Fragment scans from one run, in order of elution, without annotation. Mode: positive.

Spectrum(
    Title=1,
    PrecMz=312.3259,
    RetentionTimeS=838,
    Mz=[158.961, 226.952, 238.253, 256.256, 268.302, 270.129, 273.298, 282.133, 294.319, 296.145, 296.341, 300.149, 310.129, 310.157, 310.259, 310.307, 312.326],
    intensity=[14, 9, 8, 8, 7, 7, 10, 4, 7, 9, 7, 4, 10, 5, 6, 12, 100]
)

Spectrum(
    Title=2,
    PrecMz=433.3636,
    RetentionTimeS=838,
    Mz=[158.964, 167.994, 169.987, 195.962, 217.117, 226.952, 248.906, 262.155, 267.199, 270.155, 281.218, 308.145, 320.319, 320.858, 342.286, 365.138, 386.346, 391.208, 419.793, 430.366, 431.328, 433.363],
    intensity=[9, 9, 7, 8, 10, 44, 7, 8, 8, 7, 8, 8, 8, 8, 8, 8, 8, 9, 9, 9, 21, 100]
)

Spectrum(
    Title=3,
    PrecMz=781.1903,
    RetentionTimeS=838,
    Mz=[150.128, 166.921, 172.112, 184.080, 200.955, 206.057, 264.969, 267.008, 276.184, 284.310, 423.934, 494.556, 711.528, 715.600, 737.448, 738.557, 778.536, 778.850, 779.244, 779.530, 779.595, 781.187],
    intensity=[32, 14, 29, 18, 14, 17, 13, 18, 15, 15, 14, 22, 20, 17, 15, 16, 17, 14, 15, 30, 17, 100]
)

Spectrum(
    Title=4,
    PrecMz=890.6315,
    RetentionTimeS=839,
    Mz=[150.128, 164.142, 200.118, 217.109, 226.947, 258.155, 285.923, 295.208, 319.234, 323.193, 519.470, 721.265, 775.527, 810.082, 822.645, 823.648, 824.641, 886.560, 887.696, 888.634, 888.674, 890.643],
    intensity=[21, 11, 11, 11, 16, 11, 11, 11, 12, 13, 10, 9, 14, 10, 78, 100, 25, 11, 13, 15, 10, 14]
)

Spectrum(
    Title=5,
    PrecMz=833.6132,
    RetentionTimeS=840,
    Mz=[134.016, 150.128, 172.124, 173.075, 401.210, 494.915, 523.354, 571.486, 572.462, 624.347, 671.643, 763.745, 766.443, 772.632, 794.463, 795.461, 815.508, 830.116, 830.710, 831.575, 831.664, 833.606],
    intensity=[14, 34, 17, 22, 16, 12, 13, 13, 15, 13, 19, 13, 15, 17, 37, 15, 16, 13, 14, 18, 21, 100]
)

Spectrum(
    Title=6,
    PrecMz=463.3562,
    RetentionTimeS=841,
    Mz=[135.001, 135.119, 140.988, 150.125, 158.965, 169.981, 177.054, 179.041, 198.080, 214.253, 226.949, 233.230, 270.317, 325.283, 395.324, 425.226, 460.291, 460.377, 460.445, 461.276, 461.336, 463.353],
    intensity=[11, 18, 12, 14, 20, 13, 12, 11, 14, 13, 27, 14, 13, 12, 12, 15, 12, 19, 13, 19, 100, 92]
)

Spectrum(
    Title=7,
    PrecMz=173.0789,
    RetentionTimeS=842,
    Mz=[145.075, 159.089, 171.151, 173.079],
    intensity=[5, 4, 3, 100]
)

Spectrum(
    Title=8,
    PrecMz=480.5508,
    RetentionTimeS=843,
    Mz=[171.996, 172.116, 226.217, 240.229, 256.306, 264.273, 296.910, 303.004, 310.314, 338.186, 396.393, 435.357, 439.123, 440.183, 443.316, 443.373, 477.440, 477.507, 478.430, 478.497, 478.531, 480.549],
    intensity=[10, 10, 8, 18, 11, 9, 10, 10, 9, 8, 10, 10, 10, 10, 13, 11, 9, 11, 20, 11, 12, 100]
)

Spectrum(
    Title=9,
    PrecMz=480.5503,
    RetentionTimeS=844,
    Mz=[107.089, 119.086, 122.103, 145.104, 172.116, 173.125, 210.021, 211.096, 217.115, 228.262, 229.271, 270.316, 273.048, 295.239, 329.048, 378.148, 432.145, 437.298, 439.138, 459.335, 460.180, 480.548],
    intensity=[6, 5, 5, 5, 13, 5, 5, 6, 6, 6, 5, 5, 5, 5, 5, 5, 5, 5, 5, 5, 5, 100]
)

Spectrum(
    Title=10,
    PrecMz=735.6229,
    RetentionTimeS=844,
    Mz=[116.054, 136.117, 150.127, 152.138, 172.113, 172.139, 173.079, 233.154, 261.132, 326.886, 430.912, 469.922, 564.502, 716.730, 731.621, 731.995, 732.549, 733.236, 733.544, 733.647, 733.833, 735.626],
    intensity=[18, 20, 79, 23, 27, 19, 39, 18, 20, 19, 30, 18, 29, 19, 25, 19, 47, 20, 45, 29, 19, 100]
)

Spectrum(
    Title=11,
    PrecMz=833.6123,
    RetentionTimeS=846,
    Mz=[135.006, 150.131, 158.964, 172.113, 173.077, 184.079, 200.958, 226.956, 240.081, 430.913, 507.587, 514.940, 527.873, 534.888, 558.869, 598.849, 630.549, 748.533, 794.451, 829.704, 831.623, 833.612],
    intensity=[15, 15, 13, 15, 60, 16, 16, 17, 14, 14, 14, 19, 16, 13, 14, 15, 13, 14, 17, 15, 20, 100]
)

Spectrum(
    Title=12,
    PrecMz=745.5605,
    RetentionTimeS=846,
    Mz=[116.051, 150.129, 151.129, 167.979, 169.005, 179.073, 186.183, 217.103, 258.121, 281.185, 309.198, 313.278, 357.080, 423.366, 469.923, 471.352, 540.879, 687.538, 709.382, 743.499, 743.714, 745.555],
    intensity=[18, 88, 22, 12, 11, 12, 13, 15, 13, 11, 11, 13, 13, 12, 15, 14, 10, 11, 27, 23, 15, 100]
)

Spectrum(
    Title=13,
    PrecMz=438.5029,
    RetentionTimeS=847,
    Mz=[135.006, 153.071, 173.133, 174.080, 191.189, 198.130, 206.200, 216.927, 221.133, 226.163, 242.291, 260.933, 304.975, 333.271, 352.794, 367.207, 367.924, 410.424, 435.457, 436.301, 436.372, 438.502],
    intensity=[10, 11, 10, 9, 12, 9, 9, 12, 10, 9, 8, 8, 11, 9, 8, 10, 8, 10, 10, 12, 9, 100]
)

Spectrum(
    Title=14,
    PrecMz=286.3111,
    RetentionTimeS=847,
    Mz=[133.092, 207.084, 217.100, 217.925, 218.922, 226.175, 240.149, 254.101, 273.147, 284.291, 284.341, 286.309],
    intensity=[7, 8, 9, 6, 10, 10, 13, 8, 13, 9, 10, 100]
)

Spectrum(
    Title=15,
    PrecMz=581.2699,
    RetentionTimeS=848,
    Mz=[116.055, 148.931, 150.126, 172.116, 177.110, 226.950, 282.280, 294.942, 303.115, 362.931, 395.163, 492.876, 536.581, 538.313, 539.432, 578.495, 578.568, 578.664, 579.477, 579.548, 579.581, 581.267],
    intensity=[16, 10, 27, 21, 10, 16, 15, 12, 11, 15, 10, 10, 17, 11, 12, 11, 12, 15, 19, 15, 14, 100]
)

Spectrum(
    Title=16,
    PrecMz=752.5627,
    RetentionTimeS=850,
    Mz=[150.128, 156.137, 161.107, 172.114, 219.175, 255.935, 282.033, 283.261, 477.332, 583.890, 589.552, 630.684, 709.375, 709.513, 710.384, 711.385, 728.146, 735.646, 749.483, 749.566, 749.693, 752.559],
    intensity=[35, 14, 12, 12, 14, 13, 12, 12, 14, 14, 18, 12, 37, 16, 16, 13, 14, 14, 14, 15, 16, 100]
)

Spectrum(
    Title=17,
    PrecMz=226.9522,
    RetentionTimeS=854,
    Mz=[109.104, 110.925, 111.078, 128.139, 145.954, 155.072, 158.970, 166.162, 167.139, 168.080, 170.085, 176.977, 183.090, 183.189, 195.088, 208.165, 211.084, 225.206],
    intensity=[63, 71, 76, 86, 100, 53, 69, 64, 95, 56, 80, 53, 88, 61, 81, 49, 59, 73]
)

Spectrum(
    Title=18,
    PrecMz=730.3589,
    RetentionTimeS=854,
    Mz=[150.128, 151.132, 172.114, 210.089, 212.109, 212.985, 217.105, 266.046, 338.156, 370.130, 371.131, 372.127, 493.298, 525.269, 589.544, 685.434, 686.446, 691.396, 726.524, 728.531, 728.704, 730.356],
    intensity=[52, 26, 32, 19, 58, 18, 21, 16, 30, 75, 18, 27, 20, 21, 18, 39, 28, 19, 22, 18, 18, 100]
)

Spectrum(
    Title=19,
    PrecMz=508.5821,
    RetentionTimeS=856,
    Mz=[106.072, 135.001, 227.068, 254.284, 256.298, 257.306, 272.923, 284.289, 301.257, 330.986, 354.328, 355.333, 405.303, 421.349, 465.355, 469.355, 469.415, 506.379, 506.469, 506.513, 506.572, 508.580],
    intensity=[4, 4, 8, 7, 4, 5, 4, 8, 5, 4, 4, 4, 4, 5, 5, 5, 4, 11, 12, 9, 8, 100]
)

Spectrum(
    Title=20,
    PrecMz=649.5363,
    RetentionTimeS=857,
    Mz=[136.048, 150.126, 158.962, 171.120, 172.122, 211.096, 229.208, 239.964, 310.312, 321.236, 323.257, 361.236, 394.415, 413.384, 524.804, 607.474, 646.505, 646.548, 646.610, 647.452, 647.517, 649.539],
    intensity=[11, 33, 17, 12, 11, 10, 12, 11, 11, 16, 17, 13, 10, 11, 10, 14, 13, 14, 19, 20, 15, 100]
)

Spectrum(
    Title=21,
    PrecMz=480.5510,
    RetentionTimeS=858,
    Mz=[116.057, 125.001, 129.989, 167.992, 191.145, 198.220, 199.178, 199.202, 217.103, 221.222, 242.290, 256.310, 303.195, 310.310, 435.361, 437.378, 440.133, 443.149, 477.410, 478.229, 478.448, 480.548],
    intensity=[2, 3, 3, 2, 3, 2, 2, 3, 2, 3, 3, 2, 2, 3, 2, 5, 3, 3, 4, 3, 6, 100]
)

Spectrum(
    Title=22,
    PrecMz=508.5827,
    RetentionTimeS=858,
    Mz=[163.150, 198.181, 204.088, 207.956, 239.185, 242.140, 242.284, 256.261, 256.297, 264.277, 270.319, 381.326, 465.365, 467.328, 469.351, 470.350, 505.428, 505.517, 506.391, 506.464, 506.527, 508.580],
    intensity=[4, 4, 4, 4, 4, 4, 4, 4, 8, 4, 3, 4, 7, 6, 8, 8, 14, 6, 4, 11, 8, 100]
)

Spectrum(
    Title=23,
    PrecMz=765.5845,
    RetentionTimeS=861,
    Mz=[150.130, 174.090, 204.093, 216.947, 217.102, 226.954, 228.100, 270.171, 460.389, 490.876, 498.250, 514.217, 589.384, 616.480, 620.340, 629.459, 762.523, 763.233, 763.500, 763.562, 763.663, 765.580],
    intensity=[27, 11, 12, 12, 14, 11, 11, 10, 11, 11, 11, 11, 11, 12, 11, 15, 13, 11, 13, 21, 18, 100]
)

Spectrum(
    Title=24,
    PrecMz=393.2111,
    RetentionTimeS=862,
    Mz=[150.128, 163.035, 170.096, 173.078, 225.146, 226.954, 239.086, 250.154, 256.907, 268.115, 284.297, 295.140, 312.324, 322.135, 354.965, 390.315, 391.198, 391.305, 393.208],
    intensity=[7, 9, 6, 5, 6, 5, 7, 6, 5, 5, 14, 4, 5, 6, 8, 6, 11, 8, 100]
)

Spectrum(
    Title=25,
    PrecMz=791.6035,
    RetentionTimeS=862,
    Mz=[150.129, 184.075, 185.077, 210.088, 217.109, 258.274, 288.260, 305.180, 419.268, 441.236, 511.366, 532.485, 569.452, 629.549, 652.526, 653.314, 787.495, 787.874, 788.632, 789.504, 789.581, 791.601],
    intensity=[7, 12, 7, 8, 13, 9, 9, 7, 7, 10, 15, 8, 9, 8, 7, 7, 8, 8, 15, 7, 24, 100]
)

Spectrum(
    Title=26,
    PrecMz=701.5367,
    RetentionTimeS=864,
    Mz=[149.838, 150.126, 158.967, 164.150, 173.078, 184.075, 190.131, 217.102, 240.196, 245.218, 334.104, 364.276, 394.291, 430.921, 563.546, 574.533, 632.559, 633.426, 635.519, 699.502, 699.521, 701.529],
    intensity=[12, 95, 20, 16, 13, 29, 13, 14, 16, 13, 14, 14, 15, 30, 33, 20, 16, 14, 13, 16, 13, 100]
)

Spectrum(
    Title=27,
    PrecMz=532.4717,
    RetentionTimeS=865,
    Mz=[140.042, 150.128, 167.990, 175.111, 201.074, 226.949, 249.211, 250.113, 254.244, 265.271, 274.223, 282.279, 283.280, 284.290, 338.340, 362.932, 489.391, 529.394, 530.357, 530.391, 530.463, 532.470],
    intensity=[2, 2, 2, 2, 2, 6, 2, 2, 4, 2, 2, 3, 2, 3, 2, 2, 2, 2, 2, 2, 7, 100]
)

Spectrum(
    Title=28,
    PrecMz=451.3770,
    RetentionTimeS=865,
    Mz=[121.102, 158.957, 173.112, 185.115, 212.187, 216.921, 227.953, 240.233, 245.904, 268.262, 268.304, 270.289, 298.245, 384.381, 411.258, 412.062, 423.357, 448.358, 449.208, 449.270, 449.393, 451.373],
    intensity=[9, 12, 11, 15, 10, 12, 11, 11, 9, 13, 11, 12, 12, 9, 10, 10, 11, 12, 11, 12, 16, 100]
)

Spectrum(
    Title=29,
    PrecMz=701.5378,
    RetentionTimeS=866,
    Mz=[135.013, 135.117, 150.127, 151.131, 158.965, 184.069, 217.106, 226.952, 327.224, 362.929, 363.934, 430.917, 494.215, 498.905, 561.544, 563.529, 566.901, 575.495, 624.586, 698.440, 699.637, 701.534],
    intensity=[11, 13, 30, 11, 21, 11, 21, 20, 17, 14, 10, 19, 11, 12, 13, 20, 13, 11, 11, 11, 14, 100]
)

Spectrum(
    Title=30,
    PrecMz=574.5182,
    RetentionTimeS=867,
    Mz=[136.114, 138.092, 150.127, 151.130, 172.116, 191.068, 216.927, 226.948, 312.268, 396.251, 468.543, 509.243, 527.352, 530.450, 531.447, 535.348, 536.251, 560.531, 571.423, 571.440, 572.521, 574.518],
    intensity=[10, 10, 42, 10, 11, 10, 10, 17, 11, 11, 11, 13, 10, 10, 11, 10, 10, 11, 20, 21, 25, 100]
)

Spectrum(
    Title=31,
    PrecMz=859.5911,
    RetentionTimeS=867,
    Mz=[135.110, 136.111, 150.126, 184.074, 270.984, 306.938, 431.926, 480.556, 675.547, 789.356, 789.579, 790.606, 791.603, 792.600, 793.609, 793.729, 795.539, 842.519, 853.949, 855.221, 856.204, 857.198],
    intensity=[10, 13, 56, 9, 11, 9, 12, 10, 10, 10, 21, 11, 100, 53, 27, 9, 10, 9, 10, 10, 32, 17]
)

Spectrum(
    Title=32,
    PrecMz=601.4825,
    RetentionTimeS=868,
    Mz=[90.975, 150.128, 151.130, 164.143, 226.950, 283.251, 349.193, 387.211, 394.166, 471.378, 491.336, 532.475, 533.478, 557.470, 558.234, 561.412, 598.451, 598.534, 599.367, 599.408, 599.479, 601.477],
    intensity=[6, 26, 7, 6, 5, 6, 9, 6, 10, 5, 5, 6, 8, 8, 5, 6, 8, 6, 5, 6, 31, 100]
)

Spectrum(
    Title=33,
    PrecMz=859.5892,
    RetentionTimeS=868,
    Mz=[150.128, 151.133, 178.089, 211.122, 216.924, 226.957, 231.131, 243.939, 316.205, 327.238, 380.940, 422.887, 447.900, 500.060, 610.924, 789.593, 791.595, 792.603, 793.342, 793.597, 856.683, 857.195],
    intensity=[50, 13, 10, 12, 11, 25, 11, 11, 12, 13, 11, 12, 17, 12, 12, 15, 100, 42, 11, 19, 14, 12]
)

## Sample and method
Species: Actinomyces sp. XH001
Acquired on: maXis
Material: biofilm extract
Data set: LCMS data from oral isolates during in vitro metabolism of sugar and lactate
